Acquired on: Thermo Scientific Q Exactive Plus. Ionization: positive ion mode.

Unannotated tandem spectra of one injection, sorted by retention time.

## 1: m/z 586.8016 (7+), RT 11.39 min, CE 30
major [over 15%]: 281.1024, 283.1750, 285.5154, 309.1919, 325.1291, 327.2006, 353.2177, 369.1550, 371.2289, 415.2543, 435.7387, 459.2793, 575.6640, 581.3404, 581.6738, 581.9348, 582.0835, 584.3721, 591.3612, 696.4365, 784.4842, 828.5128

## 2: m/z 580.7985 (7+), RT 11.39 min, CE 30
major [over 15%]: 281.1026, 283.1750, 285.5159, 295.6909, 300.1925, 305.8670, 309.1908, 314.8670, 317.7043, 325.1291, 327.2044, 339.7188, 353.2183, 369.1550, 371.2298, 397.2443, 413.1820, 415.2549, 635.3890, 679.4164, 723.4425
minor [up to 15%]: 784.4887

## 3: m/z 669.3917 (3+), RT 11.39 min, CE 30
major [over 15%]: 149.0235, 177.1123, 193.0497, 199.1254, 221.1387, 237.0762, 281.1024, 325.1287
minor [up to 15%]: 146.0939, 155.0994, 168.1070, 175.0966, 190.1205, 229.6525, 238.0792, 243.1519, 251.6652, 265.1649, 273.6784, 283.1743, 369.1559, 885.5494

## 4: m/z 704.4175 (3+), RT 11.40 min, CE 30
major [over 15%]: 149.0235, 177.1122, 193.0496, 237.0759, 281.1022, 704.4197
minor [up to 15%]: 146.0939, 155.0990, 199.1255, 221.1387, 229.6520, 238.0793, 243.1517, 251.6649, 325.1286, 369.1545, 698.7436, 699.0775, 699.4116, 929.5775, 930.0771, 930.5790

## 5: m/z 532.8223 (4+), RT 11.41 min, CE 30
major [over 15%]: 149.0235, 177.1123, 193.0496, 221.1386, 237.0760, 238.0793, 281.1024
minor [up to 15%]: 155.0993, 176.0758, 194.0530, 199.1254, 229.6522, 243.1519, 251.6651, 283.1743, 325.1284, 369.1546, 704.4189, 704.7537, 705.0894, 929.5790, 930.0834

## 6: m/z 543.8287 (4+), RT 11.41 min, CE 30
major [over 15%]: 177.1122, 193.0497, 221.1387, 237.0760
minor [up to 15%]: 155.0991, 194.0530, 199.1253, 229.6521, 238.0795, 243.1517, 251.6649, 265.1642, 281.1022, 325.1283, 369.1544, 713.7519, 719.0956, 719.4293, 719.7632, 952.0911

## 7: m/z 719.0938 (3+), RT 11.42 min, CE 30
major [over 15%]: 149.0234, 177.1120, 193.0494, 237.0758, 281.1020, 719.0928
minor [up to 15%]: 176.0757, 194.0530, 199.1252, 221.1385, 238.0792, 251.6647, 325.1287, 369.1551, 713.4175, 713.7526, 714.0854, 951.5883, 952.0915

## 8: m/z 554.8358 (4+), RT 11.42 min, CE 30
major [over 15%]: 177.1120, 193.0495, 221.1385, 237.0758
minor [up to 15%]: 155.0990, 175.0965, 194.0528, 199.1253, 207.6386, 229.6521, 238.0792, 243.1518, 251.6646, 265.1646, 281.1020, 325.1285, 369.1552, 733.7678, 734.1033, 734.4380

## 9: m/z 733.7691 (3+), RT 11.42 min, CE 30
major [over 15%]: 177.1121, 193.0495, 237.0758, 281.1021, 733.7698
minor [up to 15%]: 155.0991, 194.0529, 199.1252, 221.1385, 229.6520, 238.0792, 251.6649, 273.6776, 325.1285, 369.1548, 728.0940, 728.4285, 728.7628, 973.6021, 974.1045

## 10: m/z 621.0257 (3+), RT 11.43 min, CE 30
major [over 15%]: 133.0858, 149.0234, 177.1121, 193.0495, 199.1253, 221.1386, 237.0758, 281.1021, 325.1284
minor [up to 15%]: 131.0701, 134.0891, 146.0936, 154.0625, 155.0990, 175.0965, 176.0753, 243.1518, 283.1745, 369.1542, 413.1779, 615.3497, 621.0249

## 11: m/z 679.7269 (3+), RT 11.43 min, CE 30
major [over 15%]: 149.0234, 177.1121, 193.0496, 221.1384, 237.0759, 281.1019, 325.1285, 679.7277
minor [up to 15%]: 146.0938, 155.0989, 175.0962, 194.0528, 199.1256, 229.6511, 238.0793, 243.1518, 251.0546, 251.6641, 369.1546, 668.0496, 674.0498, 892.5471

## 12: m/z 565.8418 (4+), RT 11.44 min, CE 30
major [over 15%]: 177.1121, 193.0495, 221.1385, 237.0759
minor [up to 15%]: 168.1071, 194.0529, 199.1252, 229.6521, 238.0791, 243.1515, 251.6645, 265.1649, 281.1022, 325.1284, 369.1544, 748.4445, 748.7784, 749.1141

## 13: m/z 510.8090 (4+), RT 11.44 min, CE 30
major [over 15%]: 149.0234, 155.0989, 176.0756, 177.1121, 193.0495, 198.0887, 199.1254, 220.1021, 221.1384, 237.0759, 243.1516, 281.1021, 317.1596, 325.1288, 337.2528, 339.1729, 369.1551, 413.1810, 456.3112, 457.3148, 474.3217, 502.2928

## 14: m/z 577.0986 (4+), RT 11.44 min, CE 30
major [over 15%]: 177.1121, 193.0495, 221.1385, 237.0758
minor [up to 15%]: 176.0756, 194.0529, 199.1252, 229.6520, 238.0791, 243.1515, 251.6644, 273.6778, 281.1021, 283.1749, 325.1288, 369.1552, 572.8434, 573.0944, 684.7653, 763.1226, 763.4547, 763.7897

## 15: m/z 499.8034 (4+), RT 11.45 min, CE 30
major [over 15%]: 149.0234, 154.0627, 155.0993, 176.0756, 177.1120, 193.0497, 198.0890, 199.1252, 221.1385, 237.0764, 280.9890, 281.1025, 324.9799, 325.1281, 368.9700, 369.1535, 378.8784, 413.1812, 431.0065, 474.0251, 475.0329
minor [up to 15%]: 295.1470

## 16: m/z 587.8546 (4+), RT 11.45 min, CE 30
major [over 15%]: 177.1122, 193.0496, 221.1386, 237.0760
minor [up to 15%]: 168.1068, 194.0529, 199.1254, 229.6520, 238.0793, 243.1518, 251.6649, 265.1647, 281.1024, 325.1286, 369.1550, 583.5981, 583.8491, 584.1004, 699.4417, 777.7970, 778.1315, 778.4656

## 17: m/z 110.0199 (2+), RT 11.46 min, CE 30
major [over 15%]: 67.9073, 97.4230, 97.4288
minor [up to 15%]: 53.8683, 56.4628, 61.8956, 67.5956, 103.7974, 119.4634, 165.2234

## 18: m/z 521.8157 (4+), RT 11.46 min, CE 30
major [over 15%]: 146.0940, 149.0236, 176.0755, 177.1122, 193.0496, 198.0885, 199.1255, 221.1384, 237.0760, 243.1520, 281.1021, 325.1286, 369.1545, 413.1801
minor [up to 15%]: 154.0626, 155.0988, 251.6656, 317.1593, 339.1719, 361.1881, 457.2080, 513.3025

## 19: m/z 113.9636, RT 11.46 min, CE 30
major [over 15%]: 51.3000, 67.8106, 67.8146, 84.4652, 97.4257
minor [up to 15%]: 62.2194, 89.9545, 97.2635, 97.4449

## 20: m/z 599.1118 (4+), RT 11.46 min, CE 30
major [over 15%]: 177.1121, 193.0495, 221.1386, 237.0758, 281.1021
minor [up to 15%]: 175.0964, 194.0529, 199.1252, 229.6519, 238.0792, 243.1517, 251.6647, 265.1645, 325.1284, 369.1543, 594.6049, 594.8560, 595.1067, 714.1149, 792.8041, 793.1375

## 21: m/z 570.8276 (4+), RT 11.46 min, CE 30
major [over 15%]: 177.1122, 193.0496, 199.1254, 221.1386, 237.0760
minor [up to 15%]: 164.1045, 168.1069, 175.0968, 176.0757, 190.1200, 194.0530, 221.6406, 238.0793, 243.1516, 265.1644, 281.1020, 283.1749, 325.1283, 369.1538

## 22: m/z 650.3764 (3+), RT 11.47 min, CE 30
major [over 15%]: 149.0234, 175.0968, 176.0755, 177.1121, 193.0496, 199.1254, 221.1385, 237.0757, 281.1021, 325.1281, 369.1541, 645.0369, 650.3823
minor [up to 15%]: 146.0943, 147.0650, 154.0621, 155.0994, 168.1069, 194.0534, 243.1518, 265.1643, 644.7040

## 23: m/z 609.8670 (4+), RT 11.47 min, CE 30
major [over 15%]: 177.1121, 193.0495, 221.1385, 237.0758, 281.1021
minor [up to 15%]: 175.0963, 176.0753, 194.0528, 199.1254, 229.6520, 238.0792, 243.1514, 251.6642, 325.1286, 369.1545, 605.6113, 605.8621, 606.1133, 609.8674, 728.4545, 728.7910, 807.4815

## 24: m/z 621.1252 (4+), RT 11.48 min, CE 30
major [over 15%]: 177.1121, 193.0495, 221.1384, 237.0759, 281.1021, 616.8699
minor [up to 15%]: 194.0529, 199.1252, 229.6519, 238.0793, 243.1517, 251.6647, 283.1743, 325.1285, 369.1547, 616.6177, 617.1194, 617.3719, 621.1257, 743.4637, 763.4551, 822.1541

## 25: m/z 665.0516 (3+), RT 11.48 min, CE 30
major [over 15%]: 149.0233, 176.0755, 177.1122, 193.0495, 199.1254, 221.1384, 237.0758, 281.1022, 325.1284, 369.1544, 659.3765, 665.0541
minor [up to 15%]: 146.0938, 155.0989, 168.1071, 175.0967, 238.0792, 243.1514, 251.6644, 283.1760, 413.1799, 659.7125

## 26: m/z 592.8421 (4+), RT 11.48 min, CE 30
major [over 15%]: 177.1121, 193.0496, 199.1252, 221.1386, 237.0759, 281.1021
minor [up to 15%]: 164.1045, 168.1072, 175.0964, 176.0753, 190.1199, 194.0533, 238.0794, 243.1514, 265.1644, 283.1752, 325.1277, 369.1546

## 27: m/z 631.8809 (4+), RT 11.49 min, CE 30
major [over 15%]: 177.1122, 193.0497, 221.1387, 237.0761, 281.1023, 627.8764
minor [up to 15%]: 194.0531, 199.1254, 229.6519, 238.0793, 243.1517, 251.6647, 265.1643, 273.6781, 325.1285, 369.1547, 627.6265, 628.1270, 631.8830, 757.8061, 758.1441, 763.4553

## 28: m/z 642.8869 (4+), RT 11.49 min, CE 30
major [over 15%]: 177.1122, 193.0497, 221.1386, 237.0761, 281.1024, 638.8830
minor [up to 15%]: 194.0532, 199.1254, 229.6520, 238.0793, 243.1517, 251.6644, 265.1647, 325.1287, 369.1550, 638.6339, 639.1325, 639.3834, 642.8896, 772.4836, 772.8179, 773.1517

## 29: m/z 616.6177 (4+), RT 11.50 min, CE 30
major [over 15%]: 177.1121, 193.0496, 199.1251, 221.1385, 237.0759, 281.1022
minor [up to 15%]: 175.0968, 176.0756, 178.1154, 194.0531, 207.6388, 229.6511, 238.0795, 243.1515, 251.6648, 265.1650, 273.6789, 283.1748, 309.1908, 325.1282, 369.1546, 413.1822

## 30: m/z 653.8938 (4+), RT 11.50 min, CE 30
major [over 15%]: 193.0496, 221.1385, 237.0759, 281.1021, 649.8893
minor [up to 15%]: 194.0529, 199.1251, 229.6517, 238.0793, 243.1515, 251.6643, 265.1646, 273.6783, 325.1288, 369.1547, 649.6397, 650.1392, 650.3882, 653.8969, 787.1586, 787.4921, 792.8043

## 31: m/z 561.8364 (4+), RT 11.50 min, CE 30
major [over 15%]: 176.0755, 177.1121, 193.0496, 198.0886, 199.1253, 221.1385, 237.0760, 281.1022, 325.1282, 369.1548
minor [up to 15%]: 155.0988, 168.1072, 194.0530, 220.1024, 229.6519, 243.1515, 251.6643, 265.1659, 282.1053, 283.1758, 327.2015, 413.1809

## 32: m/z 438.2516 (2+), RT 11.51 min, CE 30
major [over 15%]: 89.0598, 110.0362, 133.0859, 163.0390, 207.0653
minor [up to 15%]: 67.8695, 87.0441, 88.0233, 97.4227, 101.0596, 177.1119, 208.0690, 635.3835, 652.4122

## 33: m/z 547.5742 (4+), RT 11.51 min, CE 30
major [over 15%]: 155.0991, 176.0757, 177.1122, 193.0497, 198.0892, 199.1254, 221.1386, 237.0758, 281.1020, 325.1287, 369.1551, 413.1808
minor [up to 15%]: 154.0627, 175.0967, 178.1150, 194.0522, 220.1020, 238.0797, 243.1520, 265.1636, 282.1064, 283.1746

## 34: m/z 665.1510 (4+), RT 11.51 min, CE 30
major [over 15%]: 193.0496, 221.1387, 237.0760, 281.1024, 660.8957, 665.1523
minor [up to 15%]: 194.0531, 199.1253, 229.6516, 238.0793, 243.1518, 265.1650, 325.1288, 369.1550, 660.6461, 661.1448, 661.3955, 801.8335, 802.1676, 802.5005, 807.4802

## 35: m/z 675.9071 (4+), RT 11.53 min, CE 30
major [over 15%]: 193.0495, 221.1385, 237.0758, 281.1021, 671.9017
minor [up to 15%]: 194.0529, 199.1252, 229.6518, 238.0792, 243.1516, 251.6646, 273.6774, 325.1286, 369.1547, 671.6526, 672.1508, 672.3999, 675.9084, 816.5072, 816.8402, 822.1558, 836.8325

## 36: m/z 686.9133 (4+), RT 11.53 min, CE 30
major [over 15%]: 193.0495, 221.1386, 237.0758, 281.1021, 682.9084, 686.9150
minor [up to 15%]: 194.0529, 199.1252, 238.0792, 243.1514, 251.6642, 325.1283, 369.1543, 682.6583, 683.1582, 683.4102, 683.6585, 831.5167, 831.8513, 836.8289

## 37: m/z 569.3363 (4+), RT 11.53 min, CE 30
major [over 15%]: 176.0757, 177.1121, 193.0495, 199.1252, 221.1386, 237.0759, 281.1023, 325.1281, 369.1545
minor [up to 15%]: 168.1070, 175.0960, 194.0524, 198.0889, 229.6514, 238.0790, 243.1518, 265.1646, 282.1050, 283.1744, 326.1317, 413.1801, 565.3294

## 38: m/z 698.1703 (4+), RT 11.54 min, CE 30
major [over 15%]: 193.0495, 221.1385, 237.0758, 281.1021, 693.6642, 693.9152, 694.1655, 698.1718
minor [up to 15%]: 194.0529, 199.1252, 229.6517, 238.0792, 243.1513, 251.6648, 265.1642, 325.1283, 369.1549, 656.3942, 694.4167, 694.6672, 845.8529, 846.1918

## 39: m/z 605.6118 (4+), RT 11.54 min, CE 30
major [over 15%]: 177.1121, 193.0495, 221.1386, 237.0759, 281.1019, 325.1284
minor [up to 15%]: 175.0965, 176.0753, 194.0530, 198.0885, 199.1252, 229.6516, 238.0794, 243.1515, 251.6640, 265.1647, 273.6776, 283.1750, 369.1542, 752.9573, 753.2042, 753.4620

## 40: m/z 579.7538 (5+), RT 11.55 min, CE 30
major [over 15%]: 221.1385, 237.0758, 281.1021
minor [up to 15%]: 199.1252, 238.0792, 243.1514, 265.1647, 283.1748, 325.1281, 369.1541, 413.1798, 576.3456, 715.6746, 715.9298, 716.1801, 719.9357, 720.1844, 720.4348, 720.6852

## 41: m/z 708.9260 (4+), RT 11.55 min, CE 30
major [over 15%]: 221.1386, 237.0759, 281.1022, 325.1282, 369.1546, 704.6706, 704.9211, 705.1720, 708.9283
minor [up to 15%]: 199.1252, 229.6521, 238.0795, 243.1517, 251.6646, 273.6774, 282.1052, 413.1801, 667.1508, 667.4001, 667.6509, 705.4221, 705.6763

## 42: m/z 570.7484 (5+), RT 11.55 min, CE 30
major [over 15%]: 199.1253, 221.1385, 237.0758, 281.1021, 325.1285
minor [up to 15%]: 198.0886, 229.6516, 238.0790, 243.1516, 265.1644, 283.1752, 309.1902, 327.2021, 353.2169, 369.1541, 413.1802, 457.2063, 564.1377, 704.9224, 705.1733, 709.1782, 709.4325

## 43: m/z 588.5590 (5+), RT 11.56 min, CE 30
major [over 15%]: 221.1386, 237.0758, 281.1020, 325.1282
minor [up to 15%]: 229.6521, 238.0793, 243.1514, 265.1646, 283.1745, 369.1546, 413.1793, 585.1558, 726.9341, 730.9372, 731.1909, 731.4420

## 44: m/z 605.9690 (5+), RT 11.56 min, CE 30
major [over 15%]: 221.1385, 237.0758, 281.1021, 301.1552
minor [up to 15%]: 238.0793, 243.1515, 265.1640, 283.1750, 325.1284, 369.1542, 413.1803, 602.7650, 602.9645, 689.9324, 694.1879, 753.2062, 753.4562, 753.7044

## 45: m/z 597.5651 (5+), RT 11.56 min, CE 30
major [over 15%]: 221.1385, 237.0758, 281.1021, 325.1284
minor [up to 15%]: 221.6403, 229.6518, 238.0792, 243.1516, 251.6649, 265.1649, 283.1749, 369.1550, 413.1809, 593.9602, 594.1631, 738.1915, 741.9472, 742.1998, 742.4482, 742.6863

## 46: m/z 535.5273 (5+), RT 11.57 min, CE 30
major [over 15%]: 193.0495, 198.0888, 199.1253, 221.1386, 237.0758, 281.1020, 325.1282, 369.1545, 385.0919, 386.0948, 429.1180, 430.1216, 473.1451, 517.1715
minor [up to 15%]: 194.0526, 238.0793, 243.1512, 265.1647, 282.1053, 283.1753, 413.1804, 518.1732

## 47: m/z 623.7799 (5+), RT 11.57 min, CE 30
major [over 15%]: 221.1385, 237.0759, 281.1021, 620.3719
minor [up to 15%]: 229.6520, 238.0792, 243.1517, 265.1648, 283.1753, 301.1547, 325.1286, 369.1545, 413.1808, 468.2130, 605.2966, 620.1930, 620.5739, 620.7767, 716.1988, 775.2175, 775.4681

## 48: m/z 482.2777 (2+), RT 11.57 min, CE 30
major [over 15%]: 89.0597, 110.0362, 133.0858, 163.0388, 207.0652
minor [up to 15%]: 73.0288, 80.0546, 87.0441, 88.0232, 102.0676, 104.1069, 110.5378, 149.0230, 176.0750, 177.1120, 193.0492, 208.0685, 221.1382, 237.0759, 464.2821, 723.4370, 740.4633

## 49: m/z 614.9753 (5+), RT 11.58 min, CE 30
major [over 15%]: 221.1386, 237.0759, 281.1022, 325.1286, 369.1547
minor [up to 15%]: 221.6402, 229.6512, 238.0793, 243.1516, 251.6647, 265.1642, 282.1053, 283.1749, 309.1909, 327.2010, 413.1803, 608.1650, 608.3688, 611.3724, 611.5707, 611.7700, 611.9742

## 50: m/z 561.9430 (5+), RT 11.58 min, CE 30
major [over 15%]: 193.0496, 198.0888, 199.1253, 221.1386, 237.0759, 243.1516, 281.1022, 325.1287, 369.1549, 413.1805
minor [up to 15%]: 194.0531, 220.1015, 229.6514, 238.0795, 251.6654, 265.1645, 283.1754, 307.1184, 326.1320, 327.2013, 457.2063, 555.3325

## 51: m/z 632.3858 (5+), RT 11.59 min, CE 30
major [over 15%]: 221.1385, 237.0759, 281.1021, 325.1286, 369.1548, 629.1816, 629.3812
minor [up to 15%]: 221.6403, 229.6519, 238.0793, 243.1516, 251.6644, 265.1646, 282.1059, 283.1749, 307.1176, 309.1912, 353.2175, 413.1812, 625.7761, 628.9794, 629.5832

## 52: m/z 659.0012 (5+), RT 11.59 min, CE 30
major [over 15%]: 237.0759, 281.1021, 325.1285, 655.5982, 655.7958
minor [up to 15%]: 229.6518, 238.0792, 243.1516, 251.6644, 265.1644, 282.1055, 283.1748, 309.1907, 369.1550, 413.1803, 625.5782, 652.1942, 652.3992, 655.4007, 655.9957, 656.1945, 659.0003

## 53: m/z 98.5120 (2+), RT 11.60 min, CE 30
major [over 15%]: 57.9355, 72.9378, 79.0547, 81.0701, 87.0043, 113.9638, 131.9739
minor [up to 15%]: 55.0550, 56.9428, 61.1435, 70.0658, 90.9480, 97.0095, 135.8817, 154.9903

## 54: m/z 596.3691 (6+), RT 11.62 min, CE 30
major [over 15%]: 281.1022, 385.0919, 429.1184, 561.1973, 579.2078
minor [up to 15%]: 325.1285, 369.1546, 386.0952, 430.1217, 473.1448, 517.1716, 562.2006

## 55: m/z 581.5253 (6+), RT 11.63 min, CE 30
major [over 15%]: 243.1518, 265.1653, 281.1024, 283.1756, 325.1289, 369.1551, 413.1808, 431.1245
minor [up to 15%]: 243.6530, 251.6655, 263.0919, 273.6777, 282.1059, 307.1183, 309.1913, 317.1596, 326.1323, 327.2015, 353.2185, 370.1583, 387.0979, 457.2081

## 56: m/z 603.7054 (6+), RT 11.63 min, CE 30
major [over 15%]: 263.0916, 265.1649, 281.1024, 282.1057, 283.1751, 325.1287, 369.1550, 413.1812, 457.2077
minor [up to 15%]: 251.6642, 273.6788, 295.1464, 307.1183, 309.1911, 326.1325, 327.2013, 339.1717, 353.2173, 370.1583, 371.2280, 415.2536, 459.2808

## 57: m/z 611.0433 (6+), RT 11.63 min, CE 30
major [over 15%]: 265.1645, 281.1024, 283.1753, 309.1912, 325.1286, 327.2005, 369.1551, 413.1805
minor [up to 15%]: 251.6651, 263.0911, 273.6772, 282.1053, 307.1173, 323.1141, 326.1322, 353.2166, 370.1587, 371.2297, 415.2529, 457.2071, 605.3660, 608.3743

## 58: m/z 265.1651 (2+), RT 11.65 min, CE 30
major [over 15%]: 68.0507, 89.0596, 97.4226, 97.4292, 102.0676, 120.0810, 224.1259, 321.5346
minor [up to 15%]: 52.1897, 111.1465, 194.6891, 201.1628, 334.3369

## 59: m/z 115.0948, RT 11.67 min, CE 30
major [over 15%]: 70.3140, 76.8311, 83.6666, 90.2712, 91.0647

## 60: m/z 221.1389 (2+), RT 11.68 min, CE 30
major [over 15%]: 57.0705, 68.9565, 68.9597, 73.0288, 77.3110, 80.0548, 89.0597, 97.4254, 111.0807, 115.0505, 119.0852, 121.0648, 137.0964, 155.9288, 161.0956, 161.1324, 165.0917, 191.1964, 193.1595, 203.1428, 236.6714, 281.8670

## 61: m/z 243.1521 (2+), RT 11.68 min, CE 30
major [over 15%]: 54.0874, 55.3520, 73.0289, 89.0597, 90.2663, 133.0866, 222.3761, 226.1809, 243.1511, 329.8551, 396.4742

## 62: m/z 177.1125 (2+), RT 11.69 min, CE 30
major [over 15%]: 88.0216, 107.0855, 121.1010, 149.0233
minor [up to 15%]: 50.2906, 55.4540, 91.0539, 94.9819, 95.0856, 95.2600, 104.3566, 104.6135, 128.9508, 145.3013, 146.9614, 148.9772, 153.9366, 162.9541, 179.7202, 192.3810, 227.3533, 351.5197

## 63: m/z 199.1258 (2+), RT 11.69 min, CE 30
major [over 15%]: 69.0704, 74.0969, 111.1165, 128.9510, 130.9667, 146.9613, 148.9770, 176.9592
minor [up to 15%]: 55.0550, 55.2307, 55.9350, 59.9987, 61.6893, 74.9247, 83.0862, 107.0849, 135.9452, 153.9571, 158.9624, 160.6401, 181.1265, 258.1625
